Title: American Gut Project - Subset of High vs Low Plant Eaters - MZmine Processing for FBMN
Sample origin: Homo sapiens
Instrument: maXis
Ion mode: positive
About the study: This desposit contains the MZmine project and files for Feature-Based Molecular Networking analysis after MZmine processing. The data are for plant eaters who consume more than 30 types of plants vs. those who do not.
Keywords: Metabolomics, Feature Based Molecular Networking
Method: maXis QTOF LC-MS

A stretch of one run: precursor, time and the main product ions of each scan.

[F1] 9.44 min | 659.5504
93.071 24
109.101 34
123.083 26
169.067 21
198.230 28
199.168 115
200.171 35
227.201 999
228.202 128
255.233 466
256.236 70
283.263 996
284.268 140
285.271 30
311.297 112
312.301 23
641.506 25
656.513 40
656.627 41
657.369 62
657.603 30

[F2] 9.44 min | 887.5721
421.240 86
461.201 111
474.209 78
475.216 194
476.220 164
503.250 215
531.240 153
547.237 90
548.244 107
549.255 328
550.255 286
559.230 102
591.263 130
607.252 83
608.261 223
609.272 563
610.271 251
883.651 118
884.650 91
885.560 130
885.630 192
887.572 999

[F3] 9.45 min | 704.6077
158.093 77
163.150 70
172.114 97
199.177 121
227.202 999
245.228 73
254.151 75
255.232 255
283.266 599
284.266 258
309.277 524
310.279 86
310.313 73
311.296 165
313.304 114
322.211 88
335.307 70
680.808 110
701.393 128
701.476 84
701.599 117
704.604 572

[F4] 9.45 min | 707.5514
117.093 6
160.089 5
165.087 6
184.078 10
227.201 10
228.210 12
239.149 5
255.236 11
283.262 8
284.268 8
311.294 8
481.363 5
704.503 6
704.610 33
705.424 8
705.522 13
705.611 24
707.551 999

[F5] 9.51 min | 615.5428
95.089 26
109.105 24
110.103 32
115.054 25
199.176 24
204.924 26
214.156 26
215.189 26
227.206 809
228.210 82
229.219 31
255.240 515
256.244 95
283.273 999
284.276 106
311.314 28
562.545 23
613.368 68
613.444 31
613.573 26
613.613 20

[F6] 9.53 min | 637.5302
83.088 17
89.067 23
123.122 22
169.085 19
181.178 23
185.107 13
227.210 100
265.202 16
286.322 34
296.273 23
309.288 57
311.300 29
314.230 14
326.014 15
415.421 17
478.479 17
558.221 32
603.619 14
618.709 20
619.713 23
635.449 17
637.530 999

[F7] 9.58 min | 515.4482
89.010 138
105.006 24
115.026 71
143.026 999
144.028 84
145.020 31
161.036 139
162.043 25
165.104 21
179.044 36
329.239 230

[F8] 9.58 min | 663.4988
152.069 54
233.058 84
243.802 59
251.065 352
255.252 85
327.100 458
328.102 69
329.107 76
363.203 62
383.167 545
384.173 92
385.169 58
439.231 590
440.234 226
495.300 920
496.298 249
551.370 494
552.374 132
607.429 998
608.433 235
660.532 81
663.500 999

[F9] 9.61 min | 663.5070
147.130 44
233.052 32
251.068 124
307.133 49
327.104 302
363.206 19
383.173 276
384.178 49
439.238 458
440.247 132
441.249 31
495.250 27
495.306 462
496.309 115
497.317 36
551.372 285
552.379 97
553.382 25
607.440 822
608.445 301
609.451 74
663.508 999

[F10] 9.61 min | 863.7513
109.948 21
153.144 28
227.219 720
228.225 124
255.203 28
255.252 857
256.259 143
257.245 21
283.287 999
284.294 118
311.321 442
312.322 106
313.330 52
389.346 22
447.259 37

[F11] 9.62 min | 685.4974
93.077 28
98.065 30
105.078 39
116.080 29
122.113 39
133.116 38
161.147 26
256.257 35
298.307 38
299.276 28
299.304 30
329.119 29
496.315 40
629.237 31
646.670 60
664.687 191
665.603 28
665.652 30
666.682 32
682.698 137
683.701 133
685.499 999

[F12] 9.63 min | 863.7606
119.120 26
227.219 999
228.223 233
255.253 908
256.258 175
257.258 23
271.259 21
283.289 765
284.295 101
285.291 29
289.276 21
311.322 650
312.325 140
313.327 46

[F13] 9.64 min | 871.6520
404.227 39
431.224 49
432.229 50
433.279 37
445.240 73
446.259 90
447.256 56
448.265 39
459.260 129
460.264 216
461.272 84
462.280 57
463.278 37
476.308 34
487.303 46
505.268 79
533.306 497
534.310 172
592.325 251
593.331 835
594.334 236
871.654 999

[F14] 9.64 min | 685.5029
95.061 57
119.097 73
135.128 60
151.128 54
157.132 54
181.177 62
195.127 71
219.240 66
262.279 114
268.291 54
283.290 79
298.302 63
311.325 89
316.283 55
646.670 76
658.654 66
664.683 183
665.696 225
666.689 78
682.701 277
683.721 148
685.505 999

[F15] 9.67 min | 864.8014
227.224 140
228.227 84
255.258 262
256.262 82
283.294 303
284.299 59
311.327 210
312.331 56
417.247 56
432.245 67
432.296 61
446.262 68
447.265 60
460.277 123
461.280 78
477.276 56
505.281 90
533.305 237
592.325 74
593.340 231
594.331 69
864.805 999

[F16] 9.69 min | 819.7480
85.110 31
99.091 40
183.960 54
185.158 27
227.226 999
228.226 169
255.225 29
255.261 881
256.267 91
272.254 30
283.296 628
284.295 60
309.972 20
311.330 873
312.333 154
313.341 42
359.831 46
387.352 20
415.388 54
597.504 25
816.669 30
817.000 21

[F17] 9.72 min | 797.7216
233.201 6
256.272 5
291.249 5
312.340 11
513.408 5
760.121 6
779.077 5
793.751 36
794.768 42
795.765 7
797.721 999

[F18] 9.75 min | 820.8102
99.057 29
147.139 48
227.234 258
255.271 251
283.309 90
284.303 59
309.327 36
311.338 244
311.715 23
327.335 59
431.398 39
444.928 57
636.715 39
661.350 63
777.244 63
777.847 52
810.219 36
811.183 29
816.840 47
818.657 38
818.766 32
820.813 999

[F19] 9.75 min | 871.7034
431.250 64
432.256 41
433.304 54
445.270 124
446.275 79
447.283 97
459.285 194
460.291 196
461.299 200
492.331 42
505.299 140
506.308 54
519.314 40
533.333 638
534.334 240
565.363 43
592.354 401
593.362 999
594.365 227
595.368 84
867.776 64
871.704 820

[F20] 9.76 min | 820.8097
117.105 32
186.153 25
199.122 28
227.231 88
228.236 39
229.254 40
255.270 79
256.274 104
266.320 24
283.306 170
309.327 85
310.335 33
311.345 153
312.313 44
360.333 25
614.508 27
817.698 31
817.866 28
818.567 28
818.671 26
818.799 67
820.808 999

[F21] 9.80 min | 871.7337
283.314 162
284.311 84
311.352 152
431.266 154
433.326 91
445.284 153
446.287 135
447.298 160
459.308 93
460.317 191
461.313 188
462.323 82
505.315 84
533.350 587
534.356 196
592.373 463
593.386 928
594.394 343
595.399 80
867.824 74
868.808 125
871.734 999

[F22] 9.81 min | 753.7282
255.285 6
350.296 6
462.684 6
497.445 6
498.406 5
666.794 7
682.993 6
694.656 5
726.362 6
753.727 999

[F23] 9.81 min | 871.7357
283.315 341
311.353 262
431.301 68
433.320 123
434.331 59
445.281 82
447.299 119
449.308 62
459.303 213
460.312 195
461.320 124
474.345 62
505.312 101
506.326 108
533.356 482
534.359 159
562.357 64
592.382 362
593.385 982
594.388 419
867.813 131
871.740 999

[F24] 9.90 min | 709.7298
283.327 7
453.433 6
707.624 11
709.730 999

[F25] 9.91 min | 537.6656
121.130 59
123.013 29
123.151 104
151.174 29
156.130 30
171.164 30
177.208 34
183.168 66
187.193 29
191.135 28
235.211 30
254.316 38
276.255 25
282.305 53
282.347 999
283.351 232
284.352 40
443.475 31
444.484 45
445.490 39
508.202 29
537.667 267

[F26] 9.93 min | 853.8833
244.002 6
283.334 25
284.337 23
311.368 12
312.364 7
597.587 5
849.855 5
849.915 8
849.961 5
850.903 16
851.737 12
851.899 13
853.886 999

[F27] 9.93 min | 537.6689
79.076 24
93.092 31
119.117 24
120.126 23
123.146 36
171.160 25
183.163 27
188.198 22
197.179 30
221.181 28
282.349 999
283.352 165
300.352 21
300.373 21
399.399 24
537.668 243

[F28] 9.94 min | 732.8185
79.072 65
131.141 63
147.148 82
167.185 63
227.257 354
233.234 58
255.296 540
256.306 112
284.336 61
309.353 246
311.379 179
312.368 69
360.384 61
431.384 65
437.442 73
465.881 71
521.382 56
729.184 58
729.687 73
730.700 89
731.209 65
732.821 999

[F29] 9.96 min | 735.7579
81.091 9
171.161 8
227.262 8
228.265 12
255.299 11
256.299 14
261.327 8
280.258 8
283.329 9
284.256 7
311.372 19
314.356 7
454.451 10
514.393 8
532.490 7
665.070 9
731.764 9
732.816 93
732.940 8
733.223 11
733.816 68
735.759 999

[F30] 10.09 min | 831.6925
243.176 21
283.214 28
283.262 922
284.264 272
308.297 22
311.295 999
312.299 199
312.829 21
518.519 23

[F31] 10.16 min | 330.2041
124.083 243
125.069 166
128.874 166
156.871 166
165.116 590
166.119 315
179.878 171
180.887 149
197.878 207
198.877 158
207.122 567
214.872 153
221.883 166
222.886 274
224.884 189
226.897 873
232.883 194
266.858 162
282.879 801
284.884 999
312.723 203
321.833 220

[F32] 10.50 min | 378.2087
164.006 119
166.980 113
171.998 116
187.002 165
189.035 135
192.013 149
192.905 122
199.010 122
227.202 116
270.086 138
274.327 122
301.923 124
318.797 127
335.168 580
336.136 143
336.179 143
337.182 413
338.185 143
347.836 124
353.175 230
355.187 999
356.194 143

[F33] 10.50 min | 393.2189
169.975 162
182.997 162
221.104 170
226.894 216
226.929 195
243.070 199
244.905 170
253.904 220
261.124 166
270.092 166
295.317 170
308.045 211
326.287 170
328.828 166
329.178 622
330.182 270
332.812 166
346.825 174
347.188 999
348.198 261
365.192 315
381.813 224

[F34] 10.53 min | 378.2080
125.965 139
145.004 155
146.977 162
155.023 148
162.994 145
178.002 231
180.994 221
197.987 158
227.051 214
274.858 152
282.891 178
283.100 277
295.106 142
333.149 168
335.168 696
336.166 221
337.187 379
338.191 264
353.178 422
353.231 142
355.188 999
356.197 504

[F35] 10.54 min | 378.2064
144.991 139
160.974 90
201.033 103
207.080 126
217.883 101
284.835 92
286.957 90
306.121 113
318.848 98
318.901 98
328.325 90
330.171 94
331.135 107
333.163 137
334.163 133
335.163 560
336.167 98
337.185 210
351.165 137
353.180 432
355.192 999
356.198 550

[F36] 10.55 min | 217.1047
85.098 139
112.054 177
117.973 181
120.936 164
128.945 89
129.053 169
145.962 207
151.002 126
153.961 202
154.992 160
155.968 164
158.959 93
159.962 114
176.928 126
176.980 148
183.013 143
185.903 126
198.900 110
209.022 185
211.935 84
212.960 148
217.104 999

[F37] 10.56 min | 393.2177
149.022 531
179.057 258
209.096 152
241.865 152
242.032 176
263.828 168
270.877 191
295.103 156
304.854 152
317.820 203
327.158 242
328.171 367
329.167 230
337.213 176
347.187 999
349.373 164
352.328 176
358.838 156
365.204 207
367.850 207
371.207 176
377.014 207

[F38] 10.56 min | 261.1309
81.065 101
101.059 136
152.930 81
164.931 94
169.998 94
170.936 107
188.954 88
200.822 130
205.986 97
208.882 136
210.885 84
214.933 140
226.893 152
234.912 101
236.908 146
236.947 120
237.975 120
243.086 84
245.987 101
253.105 88
255.921 123
261.130 999

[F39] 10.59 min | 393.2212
95.084 130
149.022 244
160.985 176
179.049 143
213.055 127
216.080 120
227.809 137
243.062 130
264.078 215
269.079 127
310.856 150
320.841 211
327.158 501
329.176 439
334.319 150
340.833 163
347.191 999
348.188 238
350.826 133
365.198 452
366.206 156
390.258 127

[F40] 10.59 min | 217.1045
92.896 146
104.141 43
114.966 213
131.969 107
135.104 111
166.981 142
176.974 174
178.851 95
178.949 142
179.969 154
193.984 142
194.941 229
207.008 158
212.945 103
217.106 999

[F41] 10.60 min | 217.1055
112.994 175
130.981 71
133.927 104
135.943 101
140.986 91
142.986 40
147.966 94
149.942 94
151.938 158
154.977 98
158.962 104
175.983 155
176.936 111
188.920 98
190.877 91
192.973 135
193.986 114
198.184 64
199.094 67
205.067 151
207.968 131
217.103 999

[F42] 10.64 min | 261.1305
97.968 51
128.960 54
155.969 52
178.911 40
180.916 65
192.999 72
196.919 78
207.876 67
208.846 51
214.933 70
226.897 60
233.067 56
236.907 92
237.101 60
237.888 42
237.912 116
237.980 78
255.916 52
257.974 69
258.867 51
259.121 45
261.131 999

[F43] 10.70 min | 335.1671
84.960 367
91.056 272
156.021 411
195.877 286
200.018 375
208.881 367
226.893 844
227.206 521
253.059 338
253.883 646
275.866 999
281.873 367
282.895 345
297.112 411
309.121 338
310.867 301
313.130 353
314.135 330
323.339 279
323.365 279
329.816 360
333.167 279

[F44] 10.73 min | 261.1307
168.926 168
178.987 91
191.958 87
196.023 70
197.887 147
199.896 101
203.000 91
203.173 84
204.949 70
205.946 94
212.984 77
226.888 154
227.917 129
234.812 129
235.992 126
236.885 129
237.945 384
255.911 199
256.808 63
257.126 84
259.108 112
261.131 999

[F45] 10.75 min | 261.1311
102.946 149
132.903 119
173.993 128
175.006 115
185.015 315
188.952 89
190.881 238
195.012 225
198.891 217
207.062 47
214.931 145
216.864 128
217.008 106
231.917 115
247.898 119
249.905 336
259.011 140
261.131 999

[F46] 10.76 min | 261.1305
84.961 91
97.968 111
118.938 100
131.970 91
138.991 80
152.925 31
156.984 88
166.987 108
179.928 114
186.930 86
194.916 66
197.962 100
199.892 123
200.175 211
208.879 108
214.935 271
226.890 143
236.909 228
237.952 88
255.919 137
259.112 100
261.129 999

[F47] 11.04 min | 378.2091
113.961 90
146.989 78
153.000 90
165.002 135
179.049 104
199.005 74
202.039 72
207.012 81
241.058 75
243.066 212
318.849 119
327.169 75
329.832 91
331.829 82
335.169 469
346.849 77
353.175 225
353.203 103
355.195 999
356.199 262
371.749 74
373.200 90

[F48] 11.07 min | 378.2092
120.975 68
138.983 114
148.995 66
151.994 97
155.020 70
166.008 66
176.028 68
215.044 73
242.053 88
250.064 66
273.844 68
284.096 66
290.834 84
314.852 84
332.863 84
335.173 310
336.173 136
337.181 409
353.181 272
354.175 144
355.194 999
356.199 161

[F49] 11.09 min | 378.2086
93.071 77
155.013 104
185.029 61
196.013 116
199.030 64
215.052 63
219.087 61
219.870 67
238.066 63
240.049 61
261.069 107
264.081 63
267.867 66
298.827 72
335.164 342
336.168 99
337.181 78
353.174 89
355.192 999
356.198 303
365.869 78
378.206 66

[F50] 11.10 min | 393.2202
98.953 182
111.962 154
113.975 173
149.018 386
191.963 168
250.831 154
254.882 204
272.863 164
278.999 164
283.104 209
305.115 213
317.931 186
325.145 300
329.175 213
347.184 999
348.196 340
358.916 245
365.202 318
365.297 182
367.195 250
370.194 223
371.169 204

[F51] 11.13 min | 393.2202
93.071 232
126.980 222
132.994 207
149.025 278
157.996 217
165.973 308
263.097 232
271.101 197
274.324 197
275.826 197
307.151 227
309.150 252
311.174 298
321.213 232
325.147 197
327.166 409
329.173 262
347.189 999
348.200 494
348.866 207
356.372 202
365.200 711

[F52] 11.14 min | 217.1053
113.961 66
125.988 89
131.973 148
145.939 63
147.967 59
152.998 42
154.991 139
173.008 99
173.955 89
175.054 82
184.956 56
187.803 127
187.993 66
191.027 80
194.986 66
195.979 78
197.891 61
201.984 92
208.131 54
217.104 999

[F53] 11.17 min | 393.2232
149.020 340
164.985 120
167.034 117
170.997 123
199.174 133
267.903 120
295.124 109
303.195 106
311.352 136
329.178 471
345.190 155
347.189 999
348.194 125
352.165 109
353.191 169
354.195 150
355.193 150
356.197 117
359.024 123
365.196 305
370.195 123
383.018 133

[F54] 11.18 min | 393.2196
156.137 95
192.020 77
236.152 83
243.054 105
254.889 131
275.070 77
297.115 101
307.157 77
311.168 101
327.952 83
329.178 508
330.179 87
334.024 87
335.284 83
335.997 83
336.177 101
347.190 999
359.018 83
359.318 79
360.037 77
363.848 81
365.199 218

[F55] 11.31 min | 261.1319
121.028 58
131.966 96
132.971 58
148.005 58
155.139 56
157.017 47
160.991 60
164.978 96
165.028 76
166.976 74
180.893 38
196.013 76
204.941 60
208.964 45
214.924 69
231.252 125
234.075 89
237.953 87
261.130 999

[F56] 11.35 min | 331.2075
107.083 88
160.909 66
165.116 95
179.881 63
184.114 95
190.873 63
194.031 66
200.197 70
208.890 72
209.885 77
215.919 70
222.059 93
227.205 75
235.865 68
252.895 70
264.900 82
266.170 66
274.862 82
275.202 93
288.994 72
329.259 79
331.211 999

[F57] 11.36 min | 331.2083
94.073 103
106.984 90
131.970 90
132.983 103
180.968 109
201.891 144
212.018 98
217.991 95
226.884 139
237.895 125
239.943 98
242.900 120
248.241 98
282.881 87
287.942 98
289.045 158
291.837 90
297.903 112
308.899 117
310.985 114
329.201 223
331.210 999

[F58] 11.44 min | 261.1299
113.962 72
134.955 123
184.984 67
198.140 94
204.069 109
204.150 84
219.085 39
228.946 62
243.014 42
259.120 62
261.130 999

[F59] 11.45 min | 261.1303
135.122 24
149.135 75
158.882 79
193.930 57
219.121 106
236.952 104
237.002 53
237.961 123
238.933 49
239.878 66
246.831 44
255.887 57
259.112 60
259.207 101
261.129 999

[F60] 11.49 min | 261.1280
115.052 659
178.963 850
220.827 807
223.874 701
225.107 510
242.156 999

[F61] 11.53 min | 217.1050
143.926 131
151.937 59
152.933 59
169.951 112
207.020 92
217.104 999

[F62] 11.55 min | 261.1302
118.938 75
123.091 66
191.062 98
200.168 104
259.223 104
261.132 999

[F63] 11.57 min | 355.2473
79.053 97
133.099 108
198.019 108
235.205 106
250.156 100
285.231 111
290.887 63
324.144 49
344.100 86
353.202 134
353.262 91
355.249 999
